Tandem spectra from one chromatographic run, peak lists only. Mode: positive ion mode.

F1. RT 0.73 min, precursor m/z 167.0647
> 50 % | 167.066
10–50 % | 105.033,121.085
≤ 10 % | 84.951,95.008,106.027,121.060,131.035,139.104,149.013,149.085,158.055,163.023,163.040

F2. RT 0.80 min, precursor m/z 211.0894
> 50 % | 149.056
10–50 % | 105.029,211.088
≤ 10 % | 89.054,112.080,135.076,150.053,153.073,160.043,169.123,178.095,181.089,185.042,195.075

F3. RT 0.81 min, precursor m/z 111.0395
> 50 % | 111.038
10–50 % | 86.998
≤ 10 % | 96.005,99.010

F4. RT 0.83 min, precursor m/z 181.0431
> 50 % | 181.046
10–50 % | 133.000,141.025,141.951,159.967,163.069
≤ 10 % | 124.044,137.874,146.064,156.015,157.980,159.069,163.021,167.005

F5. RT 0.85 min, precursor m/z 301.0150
> 50 % | 157.081,221.059
10–50 % | 163.071,222.060,223.052,301.018
≤ 10 % | 142.935,151.042,157.008,181.046,185.088,186.089,234.064,283.122

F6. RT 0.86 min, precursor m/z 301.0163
> 50 % | 221.059
10–50 % | 157.080,185.079,186.086,223.054
≤ 10 % | 85.058,163.072,165.055,182.075,204.031,222.054,240.095,268.046,299.069

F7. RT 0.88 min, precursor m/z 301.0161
> 50 % | 221.057
10–50 % | 186.090,223.055,301.012
≤ 10 % | 88.107,132.022,157.079,183.055,185.081,220.058,222.061,231.111,239.091,241.096

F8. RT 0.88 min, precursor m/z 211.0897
> 50 % | 149.058
10–50 % | 105.027,211.093
≤ 10 % | 95.043,105.124,111.040,124.071,125.112,165.085,171.054,184.962,187.026,188.920,195.117

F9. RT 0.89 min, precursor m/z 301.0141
> 50 % | 221.057
10–50 % | 151.036,186.088,204.032,222.063,223.055
≤ 10 % | 152.057,157.076,185.082,187.086,219.042,224.056,230.137,301.018

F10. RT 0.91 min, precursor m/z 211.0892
> 50 % | 149.056
10–50 % | 105.028
≤ 10 % | 89.052,106.037,123.081,133.079,137.009,150.061,176.985,181.041,187.021,192.097,195.120,205.035

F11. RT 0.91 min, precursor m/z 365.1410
> 50 % | 365.136
10–50 % | 233.078
≤ 10 % | 150.024,167.065,201.093,209.041,213.058,219.054,232.986,260.002,282.992,301.074,301.222,346.088

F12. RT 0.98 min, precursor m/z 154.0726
> 50 % | 154.071
10–50 % | 114.041,123.044,126.999
≤ 10 % | 108.969,109.059,111.068,112.013,144.063

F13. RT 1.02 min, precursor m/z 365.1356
> 50 % | 365.140
10–50 % | 233.079
≤ 10 % | 84.955,147.075,185.022,200.079,205.120,234.084,242.965,261.106,287.052,288.054,301.049,305.191

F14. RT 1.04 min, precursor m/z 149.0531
> 50 % | 149.056
10–50 % | 105.029,126.039
≤ 10 % | 108.029,125.032,134.047

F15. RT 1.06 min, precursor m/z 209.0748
> 50 % | 149.056,209.077
≤ 10 % | 105.029,105.065,141.094,152.981,175.146,183.143,191.114,203.929,204.010

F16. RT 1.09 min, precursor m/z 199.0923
> 50 % | 199.091
≤ 10 % | 95.037,123.041,124.042,126.087,139.071,141.057,141.958,154.085,158.956,174.976,176.972,177.013,181.124

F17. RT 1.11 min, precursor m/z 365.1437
> 50 % | 233.083
10–50 % | 146.975,157.078,179.066,181.073,194.079,224.083,242.039,255.121,262.862,270.923,284.992,303.075,349.017

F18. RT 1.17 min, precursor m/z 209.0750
> 50 % | 149.057,209.077
≤ 10 % | 105.030,109.091,144.952,151.066,162.000,162.090,179.065,180.087,186.934,189.072,191.139

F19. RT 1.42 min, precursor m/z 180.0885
> 50 % | 171.084,180.088
10–50 % | 125.092,171.214
≤ 10 % | 83.043,143.102,157.969,162.049,165.085

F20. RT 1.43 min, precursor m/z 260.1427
> 50 % | 171.086,180.088
10–50 % | 104.947,125.089,132.100,143.101,156.037,157.067,175.032,176.983,199.062,199.120,217.077,232.055

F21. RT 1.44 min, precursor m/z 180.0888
> 50 % | 171.084,180.089
10–50 % | 125.087,138.068,144.062,162.152
≤ 10 % | 121.097,135.051,147.059,150.059,157.972,171.221,172.067,178.090

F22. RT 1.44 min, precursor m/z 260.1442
> 50 % | 171.083,180.089
10–50 % | 86.088,125.094,125.110,132.096,143.101,174.966,217.078
≤ 10 % | 153.069,163.019,182.085,198.111,231.051

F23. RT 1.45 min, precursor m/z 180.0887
> 50 % | 171.082,180.088
10–50 % | 125.088
≤ 10 % | 105.031,107.083,127.004,130.049,138.025,141.021,161.003,162.079,176.980

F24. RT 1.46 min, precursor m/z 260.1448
> 50 % | 171.083,180.087
10–50 % | 143.066,143.100,162.078,181.093,194.071,217.073
≤ 10 % | 125.090,126.094,130.059,144.105,188.981,231.996

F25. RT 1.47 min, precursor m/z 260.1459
> 50 % | 171.084,180.090
10–50 % | 143.101,144.057,231.079
≤ 10 % | 107.080,124.083,157.041,158.941,181.093,182.084,183.100,217.070,244.033

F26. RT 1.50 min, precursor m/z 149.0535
> 50 % | 149.055
10–50 % | 105.029
≤ 10 % | 127.051,130.050,139.035,139.052

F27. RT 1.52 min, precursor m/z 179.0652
> 50 % | 171.083,179.067
10–50 % | 125.092,143.102,161.058
≤ 10 % | 100.989,147.039,162.075,167.064,167.944,172.087,172.948,173.046,174.835

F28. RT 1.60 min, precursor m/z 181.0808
> 50 % | 181.082
10–50 % | 159.963
≤ 10 % | 99.942,108.051,113.960,117.033,131.973,139.086,141.956,142.959,150.037,162.108,171.084

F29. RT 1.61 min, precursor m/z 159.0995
> 50 % | 141.087
10–50 % | 97.060,106.986,146.963,159.099
≤ 10 % | 113.961,114.049,124.041,124.996,135.938,142.090,145.942,148.053,153.953

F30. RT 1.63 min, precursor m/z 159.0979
> 50 % | 141.086
10–50 % | 97.056,106.983
≤ 10 % | 81.065,99.076,110.045,113.948,116.932,123.076,125.000,142.092,142.859,146.956

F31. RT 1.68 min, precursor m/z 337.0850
> 50 % | 181.080
10–50 % | 141.085,179.064,183.096,206.088,249.066,266.997,286.094,316.097
≤ 10 % | 105.026,177.035,182.087,312.013,329.037

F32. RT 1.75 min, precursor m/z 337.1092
> 50 % | 181.080
≤ 10 % | 157.090,183.061,191.014,193.042,194.940,207.073,233.075,248.096,252.064,259.032,313.200,319.299,335.179

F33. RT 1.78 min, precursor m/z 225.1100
> 50 % | 225.108
10–50 % | 109.094
≤ 10 % | 81.064,111.075,123.073,141.088,145.023,149.051,165.085,183.111,189.091,207.100,207.131,221.034

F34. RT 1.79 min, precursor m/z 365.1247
> 50 % | 181.082,209.073
10–50 % | 111.112,177.012,190.076,203.090,215.055,229.036,233.066,239.156,252.882,261.936,300.984,353.069

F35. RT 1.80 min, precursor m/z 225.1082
> 50 % | 225.108
10–50 % | 105.031,207.095
≤ 10 % | 136.051,159.962,160.051,162.077,163.107,181.083,184.961,221.217

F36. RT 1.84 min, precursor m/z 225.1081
> 50 % | 225.107
≤ 10 % | 83.043,109.099,149.055,155.065,161.943,165.051,171.006,179.137,188.115,202.020,207.097,213.972,221.035

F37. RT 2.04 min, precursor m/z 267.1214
> 50 % | 267.118
10–50 % | 233.078,248.084
≤ 10 % | 134.094,141.077,149.096,177.085,206.965,209.082,220.065,248.134,249.106,249.157,250.149

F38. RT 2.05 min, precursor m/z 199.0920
> 50 % | 199.092
10–50 % | 141.087,166.054,181.084,183.101
≤ 10 % | 113.070,128.949,140.043,146.960,146.992,147.048,153.044,165.095,175.109

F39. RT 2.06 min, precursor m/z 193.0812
> 50 % | 193.081
10–50 % | 81.028,160.071
≤ 10 % | 146.997,183.077

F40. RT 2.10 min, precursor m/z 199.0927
> 50 % | 199.091
10–50 % | 99.037,121.060,181.082,182.086,183.099
≤ 10 % | 95.044,125.051,137.057,139.067,157.999,163.051,174.970,184.103

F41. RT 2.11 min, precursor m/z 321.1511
> 50 % | 321.150
10–50 % | 303.140
≤ 10 % | 163.079,171.026,184.069,191.074,195.251,202.060,222.049,267.162,304.144,311.128,319.142,319.182

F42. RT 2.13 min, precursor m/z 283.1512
> 50 % | 283.151
10–50 % | 223.092,224.099
≤ 10 % | 160.985,167.062,180.099,232.068,243.008,243.059,251.194,256.029,260.074,265.120,281.105

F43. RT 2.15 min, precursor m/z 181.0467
> 50 % | 181.048
10–50 % | 97.061,125.055
≤ 10 % | 93.062,107.952,137.091,138.028,149.019,150.040,155.103,157.050,158.006,158.042,171.061

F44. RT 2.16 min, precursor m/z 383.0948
> 50 % | 383.099
10–50 % | 223.096
≤ 10 % | 139.031,183.095,184.068,189.021,189.104,239.071,243.037,266.164,284.082,290.136,323.118,369.050

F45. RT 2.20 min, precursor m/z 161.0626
> 50 % | 161.063
10–50 % | 139.049
≤ 10 % | 83.043,90.942,104.025,130.026,140.115,141.955,145.009,147.042,148.057,152.065

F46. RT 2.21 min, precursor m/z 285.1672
> 50 % | 285.168
≤ 10 % | 89.055,133.080,207.095,222.162,235.048,244.091,249.149,252.060,253.087,262.079,268.163,283.147,283.180

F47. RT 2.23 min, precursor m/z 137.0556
> 50 % | 137.056
≤ 10 % | 94.036

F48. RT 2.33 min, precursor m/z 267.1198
> 50 % | 267.118
10–50 % | 249.112
≤ 10 % | 152.055,161.063,167.098,189.133,194.044,200.085,205.116,210.031,233.115,236.092,250.180,265.124

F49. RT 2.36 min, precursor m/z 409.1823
> 50 % | 391.189,391.215,407.189
10–50 % | 168.066,175.141,240.122,251.124,263.056,276.144,287.053,294.122,296.090,311.101,321.119

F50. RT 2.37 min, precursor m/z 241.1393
> 50 % | 241.141
10–50 % | 223.100
≤ 10 % | 120.041,126.052,135.112,164.074,175.071,179.034,195.101,205.106,207.139,225.134,227.095,227.755

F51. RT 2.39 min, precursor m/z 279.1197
> 50 % | 279.120
≤ 10 % | 125.063,141.049,151.079,173.982,204.075,208.136,217.076,219.094,230.102,239.115,263.079,263.129,277.104

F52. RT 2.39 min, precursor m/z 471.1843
> 50 % | 471.184
10–50 % | 283.151
≤ 10 % | 151.030,193.044,234.087,235.088,243.085,251.123,261.105,265.143,281.124,282.133,284.162,469.189

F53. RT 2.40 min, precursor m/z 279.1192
> 50 % | 279.121
≤ 10 % | 101.053,117.072,123.077,159.058,167.065,187.102,189.054,202.042,207.070,213.039,221.091,249.113,277.105

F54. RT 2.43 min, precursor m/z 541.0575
> 50 % | 271.032,283.151
10–50 % | 156.009,267.155,272.029,281.137,284.156
≤ 10 % | 266.142,269.132,271.115,273.029,274.029,282.140,539.261

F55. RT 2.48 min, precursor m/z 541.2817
> 50 % | 541.283
10–50 % | 281.136,283.151,523.269,539.185
≤ 10 % | 181.047,249.111,267.114,267.150,295.113,297.167,309.131,337.113,539.294

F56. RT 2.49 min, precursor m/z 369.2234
> 50 % | 369.224
10–50 % | 351.174,367.178,367.202
≤ 10 % | 147.044,226.985,227.088,248.114,249.108,312.056,323.042,336.703,351.218,367.133

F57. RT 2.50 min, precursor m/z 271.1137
> 50 % | 271.113
10–50 % | 149.057,156.005,169.078
≤ 10 % | 193.122,195.095,195.128,199.096,211.105,230.075,246.020,249.062,253.067,269.170

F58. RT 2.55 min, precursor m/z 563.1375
> 50 % | 563.137
10–50 % | 181.048,221.042,267.155,281.140,305.133,321.126,323.145,337.102,365.083,503.306
≤ 10 % | 177.109,319.120,561.188

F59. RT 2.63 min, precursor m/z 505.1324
> 50 % | 505.134
10–50 % | 265.143,267.159
≤ 10 % | 181.045,182.043,261.109,265.101,266.145,281.140,337.103,414.254,417.161,443.161,502.235

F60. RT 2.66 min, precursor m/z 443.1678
> 50 % | 443.167
10–50 % | 233.080,441.246
≤ 10 % | 123.036,135.112,182.048,247.108,251.121,265.139,299.129,409.157,440.217,441.090,441.206

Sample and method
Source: Homo sapiens
Acquired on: maXis
Clinical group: healthy
Material: skin
Title: DrugMetabolism
Tags: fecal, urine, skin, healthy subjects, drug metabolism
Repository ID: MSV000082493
